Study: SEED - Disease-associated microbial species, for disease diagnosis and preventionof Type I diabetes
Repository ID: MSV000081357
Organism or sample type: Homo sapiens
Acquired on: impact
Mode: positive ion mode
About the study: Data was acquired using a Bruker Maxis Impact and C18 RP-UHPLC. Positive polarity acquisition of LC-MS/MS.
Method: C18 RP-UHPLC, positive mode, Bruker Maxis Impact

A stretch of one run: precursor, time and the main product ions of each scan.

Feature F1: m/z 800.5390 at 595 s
87.0458|0.01
99.0789|0.01
117.0913|0.01
175.1332|0.01
226.9525|0.02
337.0977|0.01
365.1387|0.01
389.2505|0.01
447.2960|0.01
505.3257|0.01
563.3709|0.01
679.4570|0.01
734.6350|0.01
737.5001|0.01
769.4370|0.01
769.9280|0.01
777.5411|0.02
796.5477|0.01
797.6017|0.02
798.5519|0.01
798.6144|0.01
800.5398|1.00

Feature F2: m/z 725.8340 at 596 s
351.2271|0.01
380.2457|0.01
389.2559|0.01
409.2659|0.01
409.7730|0.01
438.2889|0.02
438.7888|0.01
447.2926|0.01
467.3090|0.01
467.8116|0.01
496.3282|0.01
505.3398|0.01
525.3577|0.01
563.3790|0.01
621.4224|0.01
679.4570|0.01
725.8348|1.00

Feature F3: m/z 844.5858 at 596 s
157.1079|0.01
157.1208|0.01
175.1336|0.01
186.1263|0.01
226.9510|0.01
233.1755|0.01
337.1039|0.01
389.2526|0.01
621.4218|0.01
679.4664|0.01
814.5536|0.02
815.0576|0.01
815.5643|0.14
815.9687|0.01
816.0668|0.10
816.5735|0.03
817.0771|0.01
841.0182|0.01
841.5831|0.01
841.6494|0.01
842.6469|0.01
844.5841|1.00

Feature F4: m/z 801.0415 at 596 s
117.0889|0.01
158.9649|0.01
226.9519|0.04
265.9616|0.02
337.1050|0.03
475.2947|0.02
485.3608|0.01
563.3777|0.02
621.4182|0.01
679.4587|0.01
737.4990|0.01
745.1823|0.02
769.4244|0.02
769.9546|0.02
770.4211|0.01
777.5373|0.02
795.5488|0.01
797.6117|0.03
798.5214|0.01
798.5673|0.03
799.5282|0.08
801.0429|1.00

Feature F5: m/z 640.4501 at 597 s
158.9616|0.03
226.9533|0.05
302.8448|0.03
348.9024|0.03
411.3634|0.05
480.7801|0.03
637.3558|0.11
637.4462|0.15
637.8546|0.09
637.9432|0.08
638.3060|0.05
638.3530|0.04
638.4523|0.10
638.4965|0.09
638.8640|0.04
638.9484|0.08
640.4470|1.00

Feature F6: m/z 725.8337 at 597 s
157.1048|0.01
351.2286|0.01
380.2498|0.01
389.2516|0.01
409.2646|0.01
409.7704|0.01
438.2889|0.01
447.2920|0.01
467.3099|0.02
496.3309|0.01
496.8332|0.01
525.3535|0.01
525.8527|0.01
554.3665|0.01
621.4105|0.01
679.4609|0.01
723.4798|0.01
723.5497|0.01
725.8342|1.00

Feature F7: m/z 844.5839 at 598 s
117.0906|0.01
157.1236|0.01
389.2528|0.01
447.2963|0.01
563.3758|0.01
621.4213|0.01
679.4632|0.01
737.5029|0.01
815.5604|0.02
816.0671|0.01
844.5845|1.00

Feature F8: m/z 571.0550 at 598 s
158.9653|0.02
165.0104|0.01
226.9537|0.02
322.8656|0.01
343.2228|0.01
390.8558|0.01
505.3392|0.01
571.0554|1.00

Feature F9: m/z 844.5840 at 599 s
117.0906|0.01
175.1323|0.01
389.2524|0.01
447.2935|0.01
505.3336|0.01
563.3745|0.01
621.4162|0.01
679.4573|0.01
737.5026|0.01
815.5598|0.01
844.5837|1.00

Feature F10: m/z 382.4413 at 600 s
90.9770|0.05
382.4418|1.00

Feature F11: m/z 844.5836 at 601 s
389.2504|0.01
447.2918|0.01
505.3346|0.01
563.3754|0.01
621.4171|0.01
679.4572|0.01
844.5829|1.00

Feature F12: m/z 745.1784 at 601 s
157.1023|0.01
250.2543|0.02
262.2534|0.13
263.2578|0.03
280.2663|0.01
380.2460|0.01
389.2498|0.01
467.3100|0.02
496.3296|0.01
532.5054|0.01
544.5095|0.03
545.5090|0.02
562.5170|0.02
679.4567|0.01
724.5715|0.01
725.4990|0.07
725.8318|0.09
726.1671|0.04
726.4995|0.02
741.5891|0.01
743.5117|0.02
745.1802|1.00

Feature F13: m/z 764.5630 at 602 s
158.9624|0.01
216.9223|0.01
218.9236|0.01
226.9521|0.04
337.1054|0.01
354.9012|0.01
421.2326|0.01
482.3152|0.01
725.8314|0.01
744.1729|0.02
744.5055|0.03
744.8422|0.18
745.0408|0.01
745.1789|0.22
745.5121|0.10
745.8515|0.06
746.1929|0.02
746.5219|0.01
761.5082|0.02
762.5276|0.02
762.8547|0.01
764.5641|1.00

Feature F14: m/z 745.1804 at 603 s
250.2538|0.02
262.2529|0.08
263.2568|0.03
280.2644|0.01
409.2640|0.01
438.2869|0.01
447.2907|0.01
467.3072|0.01
496.3306|0.02
525.3535|0.01
544.5064|0.02
545.5125|0.01
554.3707|0.01
562.5234|0.02
724.5747|0.01
725.4995|0.06
725.8298|0.06
726.1642|0.04
726.4996|0.02
737.5091|0.01
743.5300|0.01
745.1805|1.00

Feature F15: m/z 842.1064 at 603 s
99.0809|0.27
117.0904|0.72
157.1038|0.41
157.1222|0.34
175.1327|0.63
186.1248|0.49
233.1743|0.34
389.2495|0.63
447.2931|0.80
448.2972|0.26
505.3342|0.79
563.3766|0.77
564.3780|0.30
621.4168|1.00
622.4196|0.30
679.4600|0.95
680.4620|0.27
737.4999|0.62
738.5068|0.33
795.5467|0.55
796.5469|0.29
839.5657|0.27

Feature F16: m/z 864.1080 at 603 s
99.0799|0.29
115.0751|0.40
117.0913|0.96
157.1043|0.80
175.1334|0.82
186.1235|0.80
233.1756|0.47
313.1968|0.31
331.2087|0.29
389.2510|0.93
447.2929|1.00
505.3353|0.85
506.3374|0.27
561.3610|0.27
563.3748|0.77
621.4196|0.70
679.4590|0.66
680.4652|0.27
737.5030|0.61
738.5030|0.29
795.5420|0.35
853.5834|0.27

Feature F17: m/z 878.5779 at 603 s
843.5775|0.08
844.0772|0.07
844.5830|1.00
845.0850|0.93
845.5876|0.53
846.0879|0.19
846.5909|0.07

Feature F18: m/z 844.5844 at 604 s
447.2942|0.01
505.3330|0.01
621.4192|0.01
679.4609|0.01
844.5834|1.00

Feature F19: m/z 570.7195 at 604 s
570.0477|0.10
570.2849|0.01
570.3810|0.10
570.5529|0.01
570.7197|0.99
570.8374|0.01
570.9102|0.01
571.0539|1.00

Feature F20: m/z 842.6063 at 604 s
117.0916|0.67
157.1052|0.35
157.1196|0.35
175.1331|0.45
186.1248|0.53
215.1474|0.23
331.2101|0.23
389.2506|0.61
447.2936|0.93
448.2953|0.26
505.3347|0.86
506.3393|0.28
563.3772|0.64
564.3811|0.28
621.4192|1.00
622.4241|0.27
679.4626|0.89
680.4658|0.25
737.5033|0.77
738.5040|0.23
795.5437|0.51
796.5427|0.24

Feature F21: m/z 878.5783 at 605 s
843.5751|0.08
844.0786|0.06
844.5839|1.00
845.0864|1.00
845.5856|0.51
846.0884|0.24
846.5884|0.05

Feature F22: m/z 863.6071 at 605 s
99.0809|0.33
115.0764|0.28
117.0906|1.00
157.1032|0.52
157.1226|0.38
175.1333|0.70
186.1251|0.69
215.1466|0.35
233.1752|0.37
244.1658|0.21
389.2513|0.69
447.2935|0.94
505.3361|0.69
506.3393|0.26
563.3792|0.76
621.4189|0.72
679.4590|0.52
680.4617|0.27
737.5013|0.44
738.5033|0.24
795.5430|0.35
853.5871|0.22

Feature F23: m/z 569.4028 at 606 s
90.9756|0.36
158.9639|0.64
226.9518|1.00
227.9525|0.07
331.2169|0.07
351.2285|0.08
389.2472|0.17
447.2953|0.12
487.3333|0.07
505.3342|0.12
505.3877|0.09
566.3910|0.31
566.8851|0.17
567.3128|0.07
567.3931|0.13

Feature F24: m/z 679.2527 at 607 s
216.9219|0.02
337.1048|0.44
338.1102|0.09
365.1363|1.00
366.1398|0.19
367.1414|0.03
643.4366|0.02
677.4750|0.06

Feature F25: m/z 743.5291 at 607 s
117.0903|0.72
262.2502|0.46
389.2539|0.44
409.2672|0.71
438.2861|1.00
447.2933|0.57
467.3089|0.99
467.8121|0.76
496.3320|0.86
505.3323|0.75
525.3503|0.70
525.8519|0.46
554.3712|0.59
563.3837|0.43
621.4260|0.44
679.4609|0.56
725.4951|0.90
725.8329|0.86
726.1642|0.45
737.5024|0.90
741.5829|0.82
743.5227|0.69

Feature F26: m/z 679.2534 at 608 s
337.1054|0.42
338.1111|0.09
365.1358|1.00
366.1382|0.21
367.1407|0.03
643.4209|0.03
676.4708|0.03
677.4589|0.06

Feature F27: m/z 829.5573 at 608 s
87.0460|0.01
157.1220|0.01
158.9636|0.02
216.9233|0.02
226.9508|0.05
294.9353|0.01
352.8986|0.02
362.9323|0.01
389.2492|0.01
420.8928|0.01
447.2963|0.01
488.8717|0.01
505.3368|0.02
563.3782|0.01
680.4653|0.01
795.5452|0.01
807.0626|0.01
826.5630|0.01
827.0699|0.01
827.5460|0.02
827.6190|0.02
829.5594|1.00

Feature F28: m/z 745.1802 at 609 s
117.0907|0.01
186.1243|0.01
380.2460|0.01
409.2683|0.01
438.2889|0.01
438.7945|0.01
447.2939|0.01
467.3119|0.01
496.3319|0.01
496.8336|0.01
505.3354|0.01
525.3546|0.01
554.3734|0.01
621.4166|0.01
679.4541|0.01
725.5013|0.01
725.8336|0.02
726.1734|0.01
737.5058|0.01
742.5141|0.01
743.5621|0.01
745.1810|1.00

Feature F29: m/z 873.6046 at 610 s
117.0926|0.01
157.1009|0.01
226.9515|0.01
233.1737|0.01
447.2935|0.01
505.3372|0.01
563.3824|0.01
621.4147|0.01
679.4649|0.01
795.5366|0.01
844.0751|0.01
844.5848|0.08
845.0821|0.05
845.5838|0.02
846.0978|0.01
871.5801|0.01
872.0823|0.01
873.6047|1.00

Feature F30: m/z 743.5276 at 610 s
117.0917|0.44
380.2473|0.76
389.2500|0.55
409.2672|0.92
438.2862|1.00
447.2921|0.65
467.3077|0.93
467.8079|0.52
496.3297|0.73
496.8334|0.78
505.3335|0.54
525.3525|0.91
525.8474|0.52
554.3665|0.51
554.8720|0.42
563.3766|0.40
583.3962|0.40
679.4586|0.55
725.5062|0.39
725.8347|0.51
737.4995|0.87
741.5822|0.53
